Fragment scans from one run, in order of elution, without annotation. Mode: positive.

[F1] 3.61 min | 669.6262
70.068 (7) / 110.072 (12) / 127.087 (13) / 129.103 (28) / 155.081 (13) / 169.133 (8) / 171.075 (6) / 171.113 (6) / 183.151 (14) / 186.122 (15) / 209.141 (10) / 212.103 (8) / 237.132 (7) / 240.133 (7) / 244.132 (6) / 268.169 (6) / 311.178 (6) / 366.227 (5) / 622.027 (100) / 623.030 (28) / 666.382 (7) / 669.628 (9)

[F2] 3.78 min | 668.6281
84.081 (5) / 86.061 (5) / 116.072 (4) / 127.088 (7) / 129.102 (21) / 141.099 (7) / 143.081 (4) / 143.117 (4) / 155.080 (5) / 169.094 (5) / 171.079 (12) / 171.112 (4) / 226.117 (4) / 226.157 (12) / 272.130 (3) / 284.157 (3) / 297.190 (3) / 477.993 (4) / 540.010 (4) / 621.918 (5) / 622.029 (100) / 623.029 (10)

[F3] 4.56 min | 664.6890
86.098 (4) / 110.072 (6) / 120.082 (6) / 127.088 (7) / 129.102 (11) / 155.083 (9) / 183.149 (11) / 215.149 (4) / 227.113 (6) / 259.092 (3) / 284.123 (5) / 330.129 (8) / 340.182 (3) / 612.324 (6) / 622.029 (100) / 623.028 (8) / 631.332 (4) / 631.657 (3) / 664.697 (4)

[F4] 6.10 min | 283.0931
115.055 (21) / 135.044 (33) / 143.049 (22) / 151.099 (4) / 159.045 (6) / 171.045 (22) / 173.061 (9) / 201.055 (100) / 202.059 (4)

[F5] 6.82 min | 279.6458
104.108 (71) / 112.992 (29) / 118.921 (22) / 125.001 (33) / 131.002 (26) / 131.049 (18) / 139.031 (23) / 149.011 (29) / 154.941 (31) / 162.954 (11) / 172.956 (16) / 180.959 (31) / 184.073 (100) / 189.053 (51) / 190.963 (18) / 198.968 (41) / 201.056 (12) / 210.969 (17) / 216.980 (33) / 228.974 (18) / 236.984 (12) / 258.041 (20)

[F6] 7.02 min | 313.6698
104.106 (22) / 105.035 (10) / 112.993 (9) / 125.002 (11) / 131.002 (35) / 149.012 (37) / 149.060 (61) / 162.951 (12) / 167.026 (24) / 172.951 (16) / 180.956 (18) / 184.073 (100) / 198.968 (18) / 216.980 (25) / 228.977 (31) / 295.192 (10)

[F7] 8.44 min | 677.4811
184.074 (19) / 337.099 (2) / 365.137 (3) / 677.481 (100)

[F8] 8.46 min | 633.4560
337.106 (1) / 633.457 (100)

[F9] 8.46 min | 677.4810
184.073 (53) / 353.275 (4) / 677.483 (100)

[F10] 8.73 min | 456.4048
85.029 (53) / 397.332 (19) / 398.344 (4) / 456.404 (100)

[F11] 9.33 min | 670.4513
117.091 (5) / 447.298 (6) / 621.404 (3) / 622.031 (11) / 623.019 (3) / 670.454 (100)

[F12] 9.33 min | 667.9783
389.250 (25) / 622.031 (100) / 623.019 (22) / 665.420 (24)

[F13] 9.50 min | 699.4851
184.073 (100) / 185.078 (4) / 575.497 (6)

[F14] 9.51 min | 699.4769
184.073 (100) / 185.077 (4) / 575.501 (7) / 699.473 (46)

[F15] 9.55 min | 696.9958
175.133 (51) / 184.071 (59) / 575.506 (100) / 576.499 (50) / 597.489 (40) / 599.502 (64) / 601.508 (40) / 603.530 (38) / 693.456 (91) / 694.454 (68)

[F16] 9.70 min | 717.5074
117.092 (10) / 175.135 (9) / 184.074 (29) / 239.237 (13) / 306.282 (7) / 313.196 (5) / 331.208 (6) / 337.275 (8) / 389.249 (14) / 390.258 (6) / 447.293 (16) / 505.334 (18) / 563.371 (8) / 575.502 (100) / 576.501 (47) / 577.507 (13) / 621.416 (9) / 621.482 (7) / 679.465 (6) / 714.472 (5)

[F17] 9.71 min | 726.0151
117.091 (43) / 148.998 (75) / 157.124 (29) / 184.072 (100) / 337.095 (25) / 389.252 (25) / 447.291 (38) / 505.338 (51) / 542.485 (46) / 575.496 (34) / 576.514 (28) / 597.481 (55) / 601.522 (31) / 621.414 (39) / 625.509 (22) / 666.477 (51) / 723.495 (63)

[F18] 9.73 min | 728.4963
117.090 (4) / 157.103 (3) / 175.132 (3) / 184.072 (26) / 203.053 (2) / 313.208 (2) / 331.209 (2) / 389.254 (2) / 447.290 (3) / 505.330 (5) / 542.492 (3) / 563.378 (3) / 599.493 (2) / 621.401 (2) / 666.470 (2) / 725.523 (2) / 728.494 (100)

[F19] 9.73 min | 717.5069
95.085 (7) / 115.078 (6) / 117.093 (17) / 157.099 (6) / 157.122 (6) / 175.130 (6) / 184.073 (20) / 186.128 (5) / 263.237 (5) / 313.275 (8) / 331.212 (7) / 389.254 (8) / 447.294 (12) / 448.293 (5) / 505.329 (10) / 563.375 (7) / 575.501 (100) / 576.507 (31) / 577.507 (8) / 621.418 (6) / 621.479 (5) / 679.454 (8)

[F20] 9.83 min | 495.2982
242.285 (22) / 495.296 (100)

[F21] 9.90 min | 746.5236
117.091 (7) / 135.115 (6) / 157.106 (8) / 157.121 (10) / 175.132 (14) / 184.074 (100) / 313.204 (8) / 389.249 (18) / 447.293 (15) / 448.293 (8) / 505.332 (11) / 563.367 (14) / 602.520 (38) / 603.538 (31) / 604.539 (9) / 605.544 (12) / 606.560 (7) / 621.409 (10) / 679.457 (11) / 737.503 (6) / 743.461 (6) / 744.548 (10)

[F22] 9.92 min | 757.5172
184.073 (100) / 185.076 (6) / 757.514 (68)

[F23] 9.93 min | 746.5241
108.085 (8) / 117.091 (8) / 157.104 (10) / 175.133 (15) / 184.073 (100) / 185.081 (8) / 233.178 (9) / 331.213 (6) / 389.249 (10) / 447.295 (16) / 505.334 (21) / 563.375 (14) / 564.384 (7) / 602.519 (23) / 603.527 (23) / 604.537 (13) / 605.538 (9) / 621.411 (15) / 679.458 (16) / 680.464 (6) / 737.493 (11) / 744.539 (12)

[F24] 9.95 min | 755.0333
184.073 (100) / 389.248 (3) / 505.328 (3)

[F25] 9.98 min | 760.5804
184.073 (100) / 185.076 (7) / 757.008 (8) / 757.514 (47) / 758.014 (40) / 758.517 (18) / 759.022 (6) / 760.579 (9)

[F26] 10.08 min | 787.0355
117.091 (3) / 175.132 (3) / 184.072 (100) / 185.075 (8) / 186.129 (3) / 505.337 (4) / 563.366 (3) / 605.545 (3) / 621.417 (4) / 679.448 (4) / 784.571 (5) / 785.525 (5) / 787.036 (96)

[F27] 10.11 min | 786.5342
117.091 (3) / 125.000 (2) / 157.104 (3) / 175.133 (2) / 184.073 (54) / 185.075 (6) / 186.128 (2) / 233.174 (3) / 389.247 (3) / 447.292 (4) / 505.334 (3) / 563.377 (3) / 564.380 (2) / 621.411 (4) / 679.458 (3) / 737.499 (2) / 783.571 (3) / 784.585 (2) / 786.533 (100)

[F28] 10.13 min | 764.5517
87.043 (6) / 99.083 (9) / 108.086 (16) / 117.090 (11) / 137.108 (5) / 157.121 (5) / 175.132 (9) / 184.073 (100) / 185.076 (14) / 233.173 (9) / 627.536 (4) / 761.491 (5) / 761.578 (20) / 762.575 (10)

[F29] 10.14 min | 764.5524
59.051 (4) / 87.043 (7) / 99.080 (4) / 108.086 (18) / 115.074 (8) / 117.092 (21) / 133.083 (6) / 157.122 (10) / 164.010 (5) / 175.133 (14) / 184.072 (100) / 185.075 (12) / 195.006 (4) / 233.176 (8) / 337.097 (5) / 457.225 (5) / 483.364 (4) / 761.575 (23) / 762.576 (8)

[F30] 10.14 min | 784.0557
117.093 (5) / 175.131 (3) / 184.073 (100) / 185.075 (7) / 186.123 (3) / 233.171 (3) / 447.290 (4) / 505.333 (4) / 563.378 (4) / 780.838 (6) / 781.176 (5) / 781.514 (5)

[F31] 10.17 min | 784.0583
184.072 (100) / 185.077 (3) / 780.836 (4) / 781.177 (5)

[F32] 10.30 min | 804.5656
108.086 (7) / 115.075 (8) / 117.091 (21) / 175.134 (14) / 184.072 (100) / 186.124 (8) / 233.174 (14) / 331.209 (6) / 389.250 (12) / 447.291 (23) / 448.291 (7) / 505.331 (20) / 563.369 (12) / 621.413 (17) / 622.417 (9) / 679.460 (13) / 680.461 (6) / 737.498 (6) / 800.858 (10) / 801.189 (10) / 801.535 (12) / 801.684 (7)

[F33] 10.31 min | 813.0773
99.080 (16) / 117.089 (38) / 157.103 (23) / 157.123 (21) / 175.133 (37) / 184.073 (94) / 186.124 (25) / 233.172 (23) / 244.161 (17) / 337.102 (100) / 338.108 (35) / 387.241 (18) / 389.252 (35) / 447.294 (59) / 505.333 (48) / 563.380 (32) / 621.420 (43) / 673.596 (15) / 679.453 (27) / 680.471 (17) / 737.497 (18) / 795.537 (32)

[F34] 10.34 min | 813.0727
117.089 (31) / 157.103 (32) / 175.134 (41) / 184.072 (100) / 186.125 (37) / 331.204 (18) / 337.103 (26) / 389.250 (31) / 447.287 (42) / 448.300 (15) / 505.330 (60) / 563.367 (54) / 564.375 (22) / 621.417 (43) / 622.418 (19) / 673.605 (16) / 679.458 (40) / 680.454 (19) / 737.494 (30) / 795.542 (17) / 809.571 (19) / 810.194 (18)

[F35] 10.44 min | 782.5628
184.072 (100) / 185.075 (6) / 782.561 (7)

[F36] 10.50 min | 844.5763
99.080 (2) / 117.090 (4) / 157.120 (2) / 175.133 (3) / 186.121 (4) / 233.169 (2) / 244.163 (2) / 273.182 (2) / 389.250 (2) / 447.288 (3) / 448.291 (2) / 505.331 (4) / 563.369 (4) / 564.376 (2) / 621.414 (3) / 622.407 (3) / 675.547 (4) / 679.458 (4) / 737.496 (2) / 738.498 (3) / 795.527 (2) / 844.574 (100)

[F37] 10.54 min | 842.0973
117.091 (39) / 157.102 (27) / 157.123 (28) / 175.132 (32) / 184.073 (30) / 215.147 (25) / 233.165 (30) / 244.161 (24) / 273.183 (24) / 337.095 (28) / 389.245 (43) / 447.292 (69) / 505.332 (100) / 506.337 (30) / 563.374 (77) / 621.415 (62) / 675.548 (38) / 679.462 (59) / 680.462 (32) / 737.497 (40) / 738.501 (29) / 795.542 (39)

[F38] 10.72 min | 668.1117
389.247 (8) / 447.292 (11) / 622.008 (9) / 668.108 (100)

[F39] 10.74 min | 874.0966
117.091 (2) / 157.104 (3) / 175.135 (2) / 184.074 (2) / 186.120 (2) / 215.143 (2) / 233.170 (2) / 331.206 (2) / 389.247 (4) / 447.288 (3) / 505.332 (4) / 563.368 (3) / 621.418 (4) / 622.420 (1) / 679.456 (4) / 737.494 (3) / 795.541 (2) / 797.546 (1) / 853.562 (2) / 854.570 (1) / 872.579 (4) / 874.096 (100)

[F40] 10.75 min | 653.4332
175.133 (5) / 337.104 (42) / 338.097 (6) / 389.251 (6) / 653.433 (100)

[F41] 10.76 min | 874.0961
99.080 (2) / 115.075 (2) / 117.091 (1) / 157.100 (2) / 157.121 (2) / 175.131 (2) / 184.072 (3) / 389.248 (3) / 447.284 (2) / 505.332 (5) / 506.334 (1) / 563.372 (5) / 621.412 (4) / 622.422 (2) / 679.459 (4) / 680.452 (1) / 681.453 (1) / 737.489 (3) / 738.500 (2) / 795.530 (3) / 872.590 (4) / 874.094 (100)

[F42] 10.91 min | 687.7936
99.081 (4) / 157.105 (4) / 175.128 (5) / 190.898 (4) / 352.214 (5) / 679.457 (4) / 685.427 (10) / 687.787 (100)

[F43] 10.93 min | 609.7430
117.089 (5) / 175.133 (2) / 282.312 (5) / 313.194 (4) / 389.247 (3) / 409.257 (3) / 447.283 (3) / 505.325 (3) / 525.340 (3) / 563.362 (2) / 609.739 (100)

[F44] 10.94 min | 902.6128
117.090 (4) / 157.121 (2) / 175.132 (2) / 186.124 (2) / 233.173 (2) / 244.163 (2) / 273.186 (2) / 305.976 (2) / 389.251 (2) / 447.284 (3) / 505.328 (3) / 563.370 (4) / 564.369 (2) / 621.409 (4) / 679.459 (4) / 737.492 (4) / 738.494 (2) / 795.545 (3) / 796.537 (2) / 843.874 (2) / 853.571 (2) / 902.613 (100)

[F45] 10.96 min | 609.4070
117.091 (2) / 175.132 (5) / 310.313 (2) / 331.205 (2) / 380.738 (2) / 389.249 (6) / 409.264 (5) / 447.287 (3) / 467.294 (3) / 496.325 (4) / 505.334 (3) / 506.332 (2) / 563.364 (3) / 609.404 (100)

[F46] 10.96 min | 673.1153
117.090 (4) / 313.197 (4) / 405.240 (4) / 447.292 (4) / 475.299 (4) / 475.801 (3) / 477.303 (3) / 563.369 (4) / 637.400 (4) / 669.926 (4) / 673.111 (100)

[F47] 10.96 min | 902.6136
99.079 (3) / 115.075 (2) / 117.089 (4) / 157.103 (3) / 175.137 (2) / 177.117 (2) / 186.124 (4) / 215.139 (2) / 233.172 (2) / 389.243 (3) / 447.291 (5) / 505.328 (3) / 506.339 (1) / 563.370 (6) / 603.533 (2) / 621.410 (5) / 679.457 (5) / 737.492 (4) / 738.513 (2) / 795.532 (3) / 853.580 (2) / 902.611 (100)

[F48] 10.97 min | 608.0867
282.312 (54) / 313.195 (66) / 331.209 (49) / 342.216 (69) / 389.244 (70) / 409.258 (51) / 438.277 (85) / 438.779 (51) / 447.284 (65) / 467.295 (68) / 496.323 (47) / 505.329 (92) / 525.346 (60) / 605.408 (100)

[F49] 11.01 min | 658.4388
657.518 (4) / 657.977 (3) / 658.101 (69) / 658.435 (100) / 658.772 (73)

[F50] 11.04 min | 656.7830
175.131 (88) / 424.266 (71) / 447.287 (91) / 453.290 (68) / 563.375 (61) / 653.429 (100) / 653.759 (73)

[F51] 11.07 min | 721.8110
148.996 (20) / 351.217 (6) / 447.280 (6) / 575.495 (12) / 597.485 (14) / 599.504 (5) / 621.393 (6) / 685.432 (6) / 718.804 (7) / 721.807 (100)

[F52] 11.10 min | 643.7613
373.235 (5) / 447.288 (8) / 563.363 (4) / 569.320 (5) / 640.402 (7) / 640.899 (4) / 643.760 (100)

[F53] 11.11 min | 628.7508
157.120 (4) / 438.279 (5) / 467.310 (5) / 505.340 (7) / 628.749 (100)

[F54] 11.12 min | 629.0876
389.242 (4) / 409.264 (4) / 438.276 (5) / 447.289 (4) / 467.806 (3) / 563.364 (6) / 626.385 (3) / 627.393 (3) / 629.084 (100)

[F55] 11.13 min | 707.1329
117.088 (4) / 184.074 (7) / 203.050 (7) / 365.135 (5) / 389.243 (4) / 410.250 (4) / 563.378 (4) / 681.442 (4) / 705.486 (8) / 705.566 (5) / 707.132 (100)

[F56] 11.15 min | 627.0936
117.089 (14) / 157.101 (9) / 186.121 (10) / 409.265 (10) / 438.788 (11) / 447.287 (22) / 467.301 (11) / 496.322 (9) / 505.321 (16) / 542.000 (9) / 554.359 (9) / 560.014 (13) / 563.368 (9) / 621.406 (22) / 623.028 (16) / 624.026 (100) / 624.361 (17) / 624.413 (15) / 624.646 (10) / 625.022 (19) / 625.074 (10) / 625.297 (9)

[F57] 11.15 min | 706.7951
175.133 (5) / 184.073 (5) / 190.899 (5) / 365.103 (6) / 468.796 (5) / 497.311 (5) / 505.328 (9) / 653.766 (7) / 706.799 (100)

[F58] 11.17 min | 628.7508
117.091 (2) / 313.192 (2) / 371.247 (2) / 371.740 (1) / 380.242 (1) / 389.248 (3) / 409.259 (2) / 438.284 (1) / 438.771 (1) / 447.283 (4) / 467.299 (4) / 496.323 (4) / 496.810 (1) / 505.325 (6) / 525.340 (1) / 545.355 (1) / 554.364 (2) / 563.351 (2) / 621.412 (4) / 625.449 (1) / 626.387 (2) / 628.749 (100)

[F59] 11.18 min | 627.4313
117.090 (22) / 175.132 (19) / 313.196 (15) / 331.208 (23) / 351.216 (14) / 380.240 (22) / 389.249 (22) / 409.263 (35) / 438.283 (15) / 447.289 (39) / 467.303 (32) / 467.806 (15) / 496.315 (19) / 496.823 (14) / 505.332 (26) / 563.364 (19) / 621.407 (21) / 624.028 (100) / 624.403 (28) / 624.748 (18) / 625.022 (21) / 625.375 (18)

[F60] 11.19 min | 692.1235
117.086 (4) / 190.900 (5) / 405.238 (4) / 409.259 (3) / 446.278 (4) / 447.286 (4) / 467.298 (3) / 475.291 (3) / 505.327 (4) / 692.120 (100)

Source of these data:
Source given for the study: food metagenome
Instrument: maXis
Preparation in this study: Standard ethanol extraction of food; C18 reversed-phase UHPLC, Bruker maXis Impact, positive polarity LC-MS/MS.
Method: C18 RP-UHPLC, positive polarity, maXis Impact
Food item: duck Confit breast, medium rare
Material: food
Extract: ethanol
Project: GFOP - Food - Plate9 complex
Repository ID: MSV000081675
